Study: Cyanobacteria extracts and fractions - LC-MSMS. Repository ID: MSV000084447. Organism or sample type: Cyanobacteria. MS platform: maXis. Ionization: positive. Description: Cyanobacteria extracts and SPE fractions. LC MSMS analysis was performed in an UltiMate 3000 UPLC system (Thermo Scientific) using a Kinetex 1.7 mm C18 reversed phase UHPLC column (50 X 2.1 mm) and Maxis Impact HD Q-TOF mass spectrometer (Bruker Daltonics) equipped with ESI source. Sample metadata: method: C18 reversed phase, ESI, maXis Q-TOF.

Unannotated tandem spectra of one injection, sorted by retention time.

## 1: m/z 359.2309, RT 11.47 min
{359.2308 <100>; 90.9437 <43>; 158.9398 <37>; 226.9340 <13>; 156.9668 <9>; 146.9765 <5>; 222.9576 <4>; 357.1966 <4>}

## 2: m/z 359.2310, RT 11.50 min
{359.2308 <100>; 90.9436 <48>; 158.9412 <31>; 226.9351 <8>; 156.9676 <7>; 357.2101 <4>}

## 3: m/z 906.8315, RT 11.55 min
{226.9349 <100>; 430.9095 <52>; 362.9191 <50>; 498.8970 <19>; 158.9408 <15>; 566.8859 <10>; 227.9378 <8>; 431.9105 <7>; 363.9229 <7>; 294.9241 <7>; 200.9343 <4>}

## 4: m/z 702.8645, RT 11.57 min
{226.9341 <100>; 158.9397 <29>; 362.9165 <13>; 430.9058 <7>; 227.9380 <7>; 294.9270 <5>}

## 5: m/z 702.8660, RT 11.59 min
{226.9344 <100>; 158.9409 <25>; 362.9174 <19>; 90.9431 <9>; 294.9268 <7>; 227.9367 <5>; 430.9032 <4>}

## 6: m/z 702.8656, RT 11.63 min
{226.9340 <100>; 158.9395 <21>; 362.9156 <15>; 90.9433 <7>; 227.9377 <5>; 430.9060 <4>}

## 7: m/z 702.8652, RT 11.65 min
{226.9339 <100>; 158.9401 <17>; 362.9153 <16>; 90.9445 <8>; 430.9052 <7>; 294.9268 <6>; 227.9365 <5>}

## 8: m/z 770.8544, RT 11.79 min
{226.9335 <100>; 158.9411 <20>; 430.9087 <17>; 362.9160 <16>; 294.9244 <8>; 296.9835 <5>}

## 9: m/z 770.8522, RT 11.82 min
{226.9330 <100>; 158.9397 <19>; 362.9176 <17>; 430.9105 <10>; 294.9268 <8>; 90.9416 <5>; 227.9364 <5>}

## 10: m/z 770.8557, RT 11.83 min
{226.9346 <100>; 362.9189 <21>; 158.9404 <19>; 430.9065 <13>; 90.9437 <7>; 294.9257 <6>}

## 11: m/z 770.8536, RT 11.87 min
{226.9343 <100>; 362.9162 <19>; 158.9402 <18>; 294.9277 <9>; 430.9078 <4>}

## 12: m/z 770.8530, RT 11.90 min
{226.9331 <100>; 362.9180 <23>; 158.9396 <15>; 430.9062 <14>; 294.9254 <6>; 90.9416 <5>; 227.9369 <5>}

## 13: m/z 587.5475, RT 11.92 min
{587.5468 <100>; 226.9325 <7>; 90.9430 <3>; 158.9402 <3>; 162.9758 <3>; 519.2561 <2>; 314.9738 <2>; 316.1829 <2>; 315.1820 <2>; 316.9675 <2>; 383.0192 <2>; 318.9860 <2>; 319.0321 <2>; 216.9047 <2>; 315.0156 <2>; 410.0904 <2>; 177.9872 <1>}

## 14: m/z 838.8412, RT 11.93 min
{226.9332 <100>; 362.9172 <39>; 430.9078 <20>; 158.9398 <13>; 294.9276 <13>; 498.8978 <9>; 292.9485 <5>; 200.9346 <4>; 431.9098 <4>; 90.9431 <4>}

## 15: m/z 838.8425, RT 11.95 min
{226.9338 <100>; 362.9175 <51>; 430.9060 <33>; 158.9416 <17>; 294.9260 <13>; 566.8828 <6>; 498.8983 <5>; 227.9347 <4>}

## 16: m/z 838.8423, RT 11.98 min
{226.9344 <100>; 362.9177 <25>; 430.9059 <21>; 158.9419 <10>; 294.9264 <9>; 498.8978 <6>}

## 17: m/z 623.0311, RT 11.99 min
{623.0316 <100>; 540.0048 <78>; 477.9877 <26>; 558.0195 <23>; 475.9900 <19>; 226.9321 <16>; 455.9846 <15>; 413.9701 <13>; 393.9650 <12>; 331.9436 <10>; 415.9691 <8>; 541.0106 <8>; 353.9429 <7>; 158.9414 <7>; 351.9539 <7>; 478.9813 <7>; 352.9319 <6>; 216.9022 <5>; 170.0073 <5>; 287.9336 <4>; 457.9778 <4>; 416.9692 <4>; 90.9431 <4>; 200.9311 <4>; 125.9620 <4>; 289.9335 <4>; 371.9518 <4>; 395.9649 <4>; 252.9539 <3>; 559.0064 <3>}

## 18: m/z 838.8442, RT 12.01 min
{226.9337 <100>; 362.9179 <36>; 430.9052 <32>; 294.9259 <11>; 158.9414 <10>; 498.8960 <9>; 431.9182 <5>}

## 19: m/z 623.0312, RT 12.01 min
{540.0046 <100>; 623.0322 <96>; 558.0175 <40>; 477.9833 <33>; 475.9907 <26>; 226.9346 <25>; 455.9864 <20>; 541.0045 <16>; 393.9618 <15>; 415.9653 <13>; 158.9398 <11>; 413.9691 <9>; 216.9054 <9>; 329.9480 <7>; 289.9263 <7>; 331.9455 <7>; 416.9704 <7>; 248.9611 <6>; 311.9307 <6>; 217.0597 <6>; 274.9139 <6>; 354.9346 <5>; 456.9773 <5>; 269.9237 <5>; 414.9566 <5>; 286.9758 <5>; 396.9443 <5>; 559.0140 <5>; 349.9605 <5>; 418.9703 <5>; 290.9088 <4>; 411.9683 <4>; 170.0071 <4>; 395.9595 <4>; 200.9288 <4>}

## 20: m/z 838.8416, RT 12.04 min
{226.9339 <100>; 362.9177 <59>; 430.9079 <41>; 294.9266 <20>; 158.9401 <16>; 227.9363 <7>; 498.8916 <7>; 90.9433 <5>; 363.9224 <5>}

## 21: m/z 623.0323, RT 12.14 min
{623.0316 <100>; 540.0037 <72>; 477.9868 <25>; 558.0154 <20>; 455.9834 <16>; 475.9912 <15>; 393.9641 <13>; 413.9717 <11>; 415.9643 <8>; 541.0064 <7>; 351.9486 <7>; 290.9130 <5>; 331.9433 <5>; 158.9402 <5>; 226.9328 <5>; 373.9564 <4>; 216.9044 <4>; 269.9231 <4>; 333.9412 <4>; 289.9305 <4>; 371.9540 <3>}

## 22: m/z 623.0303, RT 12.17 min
{623.0319 <100>; 540.0031 <84>; 477.9852 <27>; 558.0146 <26>; 475.9898 <17>; 393.9626 <13>; 455.9813 <13>; 415.9672 <10>; 413.9714 <9>; 541.0127 <8>; 331.9409 <8>; 457.9785 <6>; 353.9457 <6>; 351.9524 <5>; 158.9398 <5>; 329.9480 <5>; 289.9300 <4>; 395.9574 <4>}

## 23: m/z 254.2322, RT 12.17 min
{212.2194 <100>; 213.2232 <21>; 254.2307 <18>; 210.2037 <9>; 137.1050 <6>; 184.8697 <6>; 98.0691 <5>; 83.0510 <5>; 128.1198 <4>; 95.0554 <4>; 109.0725 <4>}

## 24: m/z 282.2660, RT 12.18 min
{240.2518 <100>; 282.2663 <32>; 241.2526 <23>; 238.2369 <14>; 83.0521 <13>; 156.1509 <10>; 69.0331 <9>; 95.0531 <8>; 109.0715 <8>; 97.0680 <7>; 85.0673 <7>; 142.1326 <6>; 90.9430 <6>; 162.0795 <6>; 81.0355 <5>; 126.0680 <5>; 198.2035 <5>; 86.0643 <5>; 80.9107 <5>; 146.9210 <5>; 242.2595 <5>; 123.0876 <5>}

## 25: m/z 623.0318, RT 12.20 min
{623.0316 <100>; 540.0044 <93>; 477.9857 <33>; 558.0157 <26>; 393.9608 <20>; 455.9831 <18>; 475.9913 <17>; 415.9657 <13>; 413.9726 <11>; 541.0070 <10>; 351.9494 <8>; 331.9436 <7>; 353.9456 <6>; 289.9311 <5>; 457.9788 <5>; 333.9394 <5>; 373.9529 <4>; 395.9588 <4>; 226.9341 <4>}

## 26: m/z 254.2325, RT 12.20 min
{212.2186 <100>; 254.2311 <15>; 210.2041 <12>; 213.2226 <9>; 69.0328 <9>; 128.1154 <9>; 184.8712 <7>; 83.0519 <7>; 156.1519 <5>; 97.0691 <5>; 173.0570 <4>}

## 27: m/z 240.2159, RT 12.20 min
{198.2001 <100>; 199.2068 <15>; 240.2150 <11>; 123.0872 <9>; 196.1841 <7>; 197.1798 <7>; 114.0988 <7>; 97.0697 <6>; 111.0869 <6>; 128.1169 <6>; 72.0440 <6>; 100.0803 <6>; 83.0504 <5>; 179.1568 <5>; 199.0765 <5>; 69.0313 <5>; 74.0607 <5>; 95.0539 <4>; 112.0822 <4>; 161.0814 <4>}

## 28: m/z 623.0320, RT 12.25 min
{623.0317 <100>; 540.0038 <81>; 477.9845 <28>; 558.0150 <22>; 475.9906 <15>; 393.9628 <14>; 455.9839 <13>; 415.9666 <9>; 413.9701 <8>; 541.0051 <8>; 331.9412 <6>; 351.9501 <6>; 333.9387 <4>}

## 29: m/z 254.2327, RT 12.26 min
{212.2182 <100>; 254.2303 <15>; 213.2229 <15>; 83.0514 <12>; 128.1161 <7>; 192.8510 <4>; 98.0648 <4>; 84.0495 <4>}

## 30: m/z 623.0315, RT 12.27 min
{623.0311 <100>; 540.0034 <79>; 477.9846 <37>; 558.0145 <29>; 393.9643 <20>; 475.9892 <18>; 413.9707 <16>; 455.9817 <15>; 415.9666 <12>; 541.0033 <9>; 331.9425 <8>; 457.9800 <8>; 351.9518 <7>; 289.9320 <6>; 353.9459 <5>; 125.9636 <4>; 290.9140 <4>; 373.9551 <4>; 559.0183 <4>; 395.9591 <4>}
